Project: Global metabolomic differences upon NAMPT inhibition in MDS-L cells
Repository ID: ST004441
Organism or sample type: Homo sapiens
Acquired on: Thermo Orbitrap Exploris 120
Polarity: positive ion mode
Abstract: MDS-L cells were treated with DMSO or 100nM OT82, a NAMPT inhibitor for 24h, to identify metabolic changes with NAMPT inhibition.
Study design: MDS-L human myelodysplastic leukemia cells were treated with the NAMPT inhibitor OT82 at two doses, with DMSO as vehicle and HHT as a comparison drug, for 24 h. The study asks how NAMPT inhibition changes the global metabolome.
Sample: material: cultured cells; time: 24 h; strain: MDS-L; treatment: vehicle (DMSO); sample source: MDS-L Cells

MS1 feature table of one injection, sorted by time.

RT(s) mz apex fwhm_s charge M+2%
228 115.016 2.3e5 1 - -
228 326.937 1.6e5 2 - -
229 732.555 4.9e5 4 1 -
229 82.022 2.8e5 2 - -
229 168.999 5.0e5 5 - -
229 91.028 4.8e5 3 - -
229 393.740 4.6e5 3 2 -
229 127.972 4.2e5 5 - -
229 119.514 3.9e5 5 - -
229 117.024 3.8e5 4 - -
229 155.975 1.9e5 1 - -
229 181.996 4.2e5 4 - -
229 196.017 4.1e5 6 - -
229 876.118 3.9e5 5 - -
229 196.994 3.7e5 4 - -
229 119.515 3.0e5 5 - -
229 150.988 2.9e5 4 - -
229 161.494 2.5e5 4 - -
229 140.981 1.9e5 2 - -
229 213.946 1.7e5 2 - -
230 224.989 3.5e5 9 - -
230 166.991 3.0e5 9 - -
230 183.021 3.1e5 22 - -
230 129.536 1.7e5 2 - -
230 131.035 3.6e5 6 - -
230 170.096 1.7e5 4 - -
230 119.029 3.7e5 7 - -
231 876.318 3.1e5 5 - -
231 875.916 2.9e5 5 - -
231 83.536 2.8e5 4 - -
231 118.016 1.7e5 1 - -
231 117.026 2.6e5 7 - -
231 191.001 2.4e5 6 - -
231 860.673 2.3e5 2 - -
231 82.022 1.5e5 7 - -
232 145.986 2.7e5 3 - -
232 132.004 2.5e5 6 - -
232 166.004 2.0e5 4 - -
232 129.536 2.0e5 2 - -
233 84.081 2.3e5 7 - -
233 123.964 1.7e5 2 - -
233 69.994 1.5e5 4 - -
233 98.984 2.4e5 9 - -
233 174.957 1.8e5 2 - -
233 131.930 1.6e5 2 - -
233 113.519 1.3e5 2 - -
233 94.003 1.5e5 9 - -
234 93.004 3.5e5 6 - -
234 199.029 1.5e5 9 - -
234 150.014 3.3e5 12 - -
234 102.010 2.4e5 10 - -
234 114.517 2.0e5 8 - -
234 203.081 1.8e5 4 - -
234 714.642 2.3e5 1 - -
234 101.011 1.8e5 4 - -
234 129.536 1.1e5 2 - -
235 284.911 4.3e5 4 - -
235 201.976 2.0e5 2 - -
235 286.906 1.9e5 5 - -
235 114.022 2.3e5 14 - -
235 118.029 1.6e5 7 - -
235 118.017 1.2e5 3 - -
235 273.097 1.1e5 4 - -
235 779.700 2.3e5 2 - -
235 281.914 1.2e5 2 - -
235 121.023 1.1e5 1 - -
236 193.504 9.1e4 2 - -
236 254.916 1.9e5 7 - -
236 239.889 1.7e5 6 - -
236 354.841 1.7e5 3 - -
236 249.913 1.4e5 7 - -
237 101.012 1.6e5 4 - -
237 266.938 1.6e5 5 - -
237 242.884 2.6e5 7 - -
237 130.966 9.4e4 2 - -
237 102.055 9.0e4 2 - -
237 174.953 4.8e5 12 - -
237 83.536 1.6e5 10 - -
237 260.895 1.0e5 4 - -
237 714.811 2.6e5 5 - -
237 176.013 1.8e5 16 - -
237 174.957 1.6e5 4 - -
237 199.975 1.6e5 8 - -
238 165.983 4.2e5 13 - -
238 155.987 2.1e5 16 - -
238 387.814 1.3e5 7 - -
238 420.788 1.3e5 5 - -
238 69.994 1.3e5 2 - -
238 160.972 1.1e5 2 - -
238 158.096 1.0e5 3 - -
238 933.059 3.2e5 3 - -
238 181.996 1.9e5 2 - -
238 72.937 1.5e5 6 - -
238 170.488 1.1e5 4 - -
238 175.492 2.6e5 6 - -
238 113.517 2.3e5 4 - -
238 131.930 2.1e5 11 - -
238 739.637 1.7e5 2 - -
238 201.975 1.1e5 4 - -
238 119.029 3.6e5 3 - -
238 139.041 2.1e5 9 - -
238 97.969 2.0e5 10 - -
238 161.494 1.7e5 10 - -
238 110.009 1.5e5 2 - -
238 211.941 1.5e5 11 - -
238 158.972 1.1e5 9 - -
239 117.028 2.5e5 2 - -
239 78.500 1.7e5 5 - -
239 857.270 1.6e5 3 - -
239 113.528 1.5e5 4 - -
239 281.914 8.2e4 2 - -
239 115.968 7.5e4 5 - -
239 94.547 1.1e5 4 - -
239 107.518 2.8e5 5 - -
239 101.012 2.0e5 2 - -
239 247.943 1.8e5 19 - -
239 285.400 1.5e5 3 - -
239 249.957 1.1e5 6 - -
239 235.960 1.1e5 2 - -
240 113.029 2.4e5 6 - -
240 155.975 1.8e5 23 - -
240 132.975 1.5e5 12 - -
240 213.983 1.5e5 8 - -
240 114.961 1.2e5 14 - -
240 103.956 1.0e5 5 - -
240 197.992 9.3e4 4 - -
240 301.887 8.5e4 2 - -
240 710.078 1.5e5 2 - -
240 172.991 1.5e5 8 - -
240 132.102 1.4e5 11 - -
240 78.501 1.3e5 1 - -
240 160.984 1.3e5 4 - -
240 119.517 1.1e5 3 - -
240 103.009 1.1e5 3 - -
240 117.530 3.0e5 18 - -
240 125.536 2.4e5 12 - -
240 67.996 1.9e5 10 - -
240 169.006 1.6e5 9 - -
240 456.168 1.5e5 8 - -
240 169.002 1.2e5 8 - -
240 130.978 9.7e4 3 - -
240 193.999 9.1e4 9 - -
240 318.887 1.9e5 12 - -
240 96.961 1.9e5 11 - -
240 160.971 1.4e5 9 - -
240 154.979 1.4e5 2 - -
240 286.892 1.2e5 10 - -
240 153.959 1.1e5 4 - -
240 330.916 9.9e4 3 - -
240 108.962 9.3e4 4 - -
240 92.522 7.1e4 5 - -
241 107.020 4.9e5 17 - -
241 200.000 4.1e5 11 - -
241 113.029 2.4e5 2 - -
241 119.515 2.0e5 3 - -
241 952.745 1.9e5 2 - -
241 111.530 1.8e5 2 - -
241 249.593 1.6e5 5 - -
241 188.000 1.4e5 18 - -
241 273.892 1.2e5 5 - -
241 107.522 7.9e4 3 - -
241 129.536 1.5e5 7 - -
241 123.964 1.3e5 8 - -
241 197.001 1.2e5 11 - -
241 313.929 1.2e5 8 - -
241 170.961 1.1e5 2 - -
241 261.465 1.1e5 2 - -
241 143.963 8.5e4 3 - -
241 332.893 8.4e4 2 - -
241 130.979 7.4e4 1 - -
241 127.979 2.6e5 5 - -
241 157.974 2.6e5 20 - -
241 249.939 2.2e5 16 - -
241 122.964 1.6e5 14 - -
241 132.978 1.3e5 8 - -
241 104.031 1.2e5 4 - -
241 78.999 1.2e5 5 - -
241 285.400 9.8e4 3 - -
241 163.491 9.7e4 5 - -
241 182.496 8.4e4 2 - -
241 115.527 8.4e4 2 - -
241 77.001 1.5e5 8 - -
241 101.012 1.5e5 2 - -
241 119.957 1.2e5 4 - -
242 121.966 2.3e5 8 - -
242 300.921 1.3e5 8 - -
242 420.788 9.1e4 4 - -
242 289.889 8.5e4 2 - -
242 119.025 1.9e5 4 - -
242 184.989 1.5e5 2 - -
242 108.015 1.5e5 4 - -
242 188.457 1.4e5 3 - -
242 272.914 1.3e5 2 - -
242 224.992 1.3e5 14 - -
242 252.401 1.0e5 2 - -
242 302.916 9.6e4 2 - -
242 318.792 8.4e4 2 - -
242 130.050 7.3e4 3 - -
242 145.035 3.5e5 23 - -
242 100.014 2.9e5 2 - -
242 141.995 2.8e5 16 - -
242 193.504 1.6e5 2 - -
242 145.985 1.6e5 5 - -
242 138.980 1.3e5 12 - -
242 221.994 9.7e4 5 - -
242 177.980 9.6e4 6 - -
242 110.049 6.5e4 2 - -
243 348.947 2.3e5 12 - -
243 213.946 2.3e5 11 - -
243 143.959 2.0e5 2 - -
243 621.318 1.2e5 2 - -
243 260.895 7.5e4 2 - -
243 142.962 4.9e5 18 - -
243 119.517 1.5e5 4 - -
243 69.495 1.1e5 4 - -
243 168.484 9.4e4 2 - -
243 145.990 9.1e4 5 - -
243 318.908 7.2e4 3 - -
243 199.949 7.2e4 3 - -
243 142.959 3.3e5 14 - -
243 72.937 1.9e5 4 - -
243 170.488 1.7e5 3 - -
243 235.960 1.4e5 5 - -
243 149.940 1.1e5 8 - -
243 173.001 8.9e4 11 - -
243 150.988 8.4e4 5 - -
243 133.530 8.3e4 2 - -
243 153.959 6.7e4 2 - -
243 129.979 3.0e5 19 - -
243 321.987 2.7e5 5 2 -
243 326.920 1.7e5 14 - -
243 145.986 1.3e5 4 - -
243 224.465 1.1e5 7 - -
243 779.701 9.1e4 2 - -
243 336.803 8.4e4 9 - -
244 193.930 2.9e5 31 - -
244 271.917 2.1e5 12 - -
244 131.035 1.8e5 2 - -
244 113.028 1.3e5 5 - -
244 247.167 1.1e5 2 - -
244 709.934 9.0e4 5 - -
244 98.016 3.3e5 9 - -
244 247.468 2.0e5 2 - -
244 359.819 1.6e5 9 - -
244 357.448 1.4e5 2 - -
244 118.030 1.2e5 4 - -
244 130.979 9.0e4 2 - -
244 135.970 7.3e4 3 - -
244 101.096 6.4e4 2 - -
244 351.437 1.4e5 5 - -
244 302.916 1.0e5 6 - -
244 98.523 9.0e4 2 - -
244 357.952 3.7e5 13 - -
244 183.982 1.8e5 15 - -
244 101.012 1.7e5 3 - -
244 261.491 1.5e5 5 - -
244 120.526 8.9e4 3 - -
244 120.089 7.8e4 2 - -
244 133.905 6.3e4 2 - -
244 122.019 4.7e4 2 - -
245 163.984 2.5e5 2 - -
245 289.966 1.4e5 1 - -
245 140.981 1.2e5 8 - -
245 119.523 1.1e5 5 - -
245 336.941 9.6e4 7 - -
245 137.964 9.2e4 4 - -
245 173.985 9.2e4 3 - -
245 148.018 8.3e4 5 - -
245 277.860 7.6e4 9 - -
245 225.987 6.9e4 2 - -
245 362.225 6.5e4 1 - -
245 100.014 3.8e5 2 - -
245 91.028 2.4e5 4 - -
245 133.975 1.6e5 12 - -
245 371.950 1.5e5 9 - -
245 272.914 1.1e5 2 - -
245 273.892 8.7e4 2 - -
245 126.030 6.5e4 4 - -
245 98.500 6.4e4 3 - -
245 200.996 4.4e5 20 - -
245 72.937 2.0e5 8 - -
245 113.029 1.9e5 4 - -
245 97.969 1.6e5 8 - -
245 78.500 1.5e5 7 - -
245 119.536 9.2e4 7 - -
245 448.291 8.9e4 11 - -
245 179.991 5.7e4 2 - -
245 193.989 1.3e5 18 - -
245 89.002 8.0e4 3 - -
245 172.994 7.6e4 15 - -
246 285.894 2.6e5 12 - -
246 119.528 2.4e5 3 - -
246 111.530 2.2e5 3 - -
246 86.006 1.2e5 4 - -
246 261.465 1.1e5 4 - -
246 238.463 1.1e5 7 - -
246 87.506 8.9e4 4 - -
246 200.990 7.7e4 6 - -
246 69.495 1.1e5 2 - -
246 100.932 1.1e5 9 - -
246 329.919 9.2e4 6 - -
246 199.949 7.6e4 2 - -
246 318.792 6.5e4 6 - -
246 160.006 2.4e5 16 - -
246 131.035 1.6e5 4 - -
246 117.024 1.5e5 5 - -
246 110.007 9.4e4 4 - -
246 118.017 8.6e4 3 - -
246 150.988 7.6e4 3 - -
246 277.905 6.2e4 3 - -
247 143.959 1.6e5 2 - -
247 91.009 1.3e5 2 - -
247 102.553 8.6e4 2 - -
247 303.904 7.8e4 6 - -
247 154.475 7.0e4 2 - -
247 108.962 5.8e4 4 - -
247 147.970 4.9e5 11 - -
247 119.029 4.4e5 4 - -
247 98.016 2.8e5 4 - -
247 160.973 1.8e5 10 - -
247 117.028 1.4e5 5 - -
247 369.460 1.3e5 4 - -
247 168.484 1.3e5 5 - -
247 270.619 1.1e5 3 - -
247 109.516 1.1e5 1 - -
247 188.458 9.0e4 5 - -
247 114.055 7.8e4 2 - -
247 115.979 6.3e4 4 - -
247 77.500 6.1e4 4 - -
247 202.509 4.2e4 2 - -
247 252.401 7.9e4 2 - -
247 174.957 7.0e4 4 - -
247 264.873 6.8e4 7 - -
247 199.975 6.6e4 2 - -
247 322.489 6.0e4 1 - -
247 295.871 5.5e4 15 - -
247 169.977 1.6e5 22 - -
247 101.012 1.4e5 4 - -
247 190.993 5.5e4 2 - -
247 306.892 5.3e4 3 - -
247 163.965 4.0e4 2 - -
248 143.959 1.5e5 6 - -
248 128.951 1.2e5 13 - -
248 251.929 5.8e4 3 - -
248 118.050 5.7e4 3 - -
248 101.020 5.5e4 2 - -
248 143.963 5.3e4 3 - -
248 182.496 5.3e4 2 - -
248 98.526 5.3e4 10 - -
248 274.901 8.7e4 14 - -
248 441.189 8.7e4 10 - -
248 158.993 7.9e4 4 - -
248 187.958 6.8e4 9 - -
248 201.973 6.5e4 6 - -
248 364.798 5.0e4 2 - -
248 481.725 4.6e4 1 - -
248 83.038 1.5e5 3 - -
248 301.976 1.1e5 3 - -
248 578.926 9.3e4 11 - -
248 94.547 7.6e4 8 - -
248 98.532 4.8e4 5 - -
248 97.992 4.8e4 2 - -
248 189.008 4.5e4 2 - -
248 156.976 2.1e5 6 - -
248 336.935 1.1e5 5 - -
248 288.893 1.0e5 4 - -
248 146.973 8.8e4 7 - -
248 145.990 8.7e4 3 - -
248 137.964 8.0e4 2 - -
248 328.434 7.4e4 5 - -
248 175.480 5.8e4 2 - -
248 139.018 5.7e4 3 - -
249 100.014 3.2e5 5 - -
249 203.085 2.3e5 14 - -
249 227.983 1.8e5 15 - -
249 101.011 1.2e5 2 - -
249 359.938 9.6e4 9 - -
249 129.536 7.4e4 4 - -
249 294.863 7.4e4 6 - -
249 118.030 7.0e4 9 - -
249 99.056 6.5e4 5 - -
249 160.984 6.2e4 6 - -
249 117.524 5.5e4 1 - -
249 147.984 3.9e4 5 - -
249 142.956 3.9e4 2 - -
249 301.474 4.4e5 10 - -
249 197.992 1.3e5 13 - -
249 258.886 1.2e5 7 - -
249 246.863 9.6e4 15 - -
249 135.970 7.5e4 6 - -
249 311.453 6.7e4 5 - -
249 269.211 6.4e4 3 - -
249 210.933 6.1e4 2 - -
249 148.472 5.6e4 5 - -
249 593.159 3.8e4 2 - -
249 203.081 2.6e5 14 - -
249 112.967 2.2e5 9 - -
249 606.921 2.1e5 19 - -
249 106.021 7.0e4 3 - -
249 190.988 6.1e4 6 - -
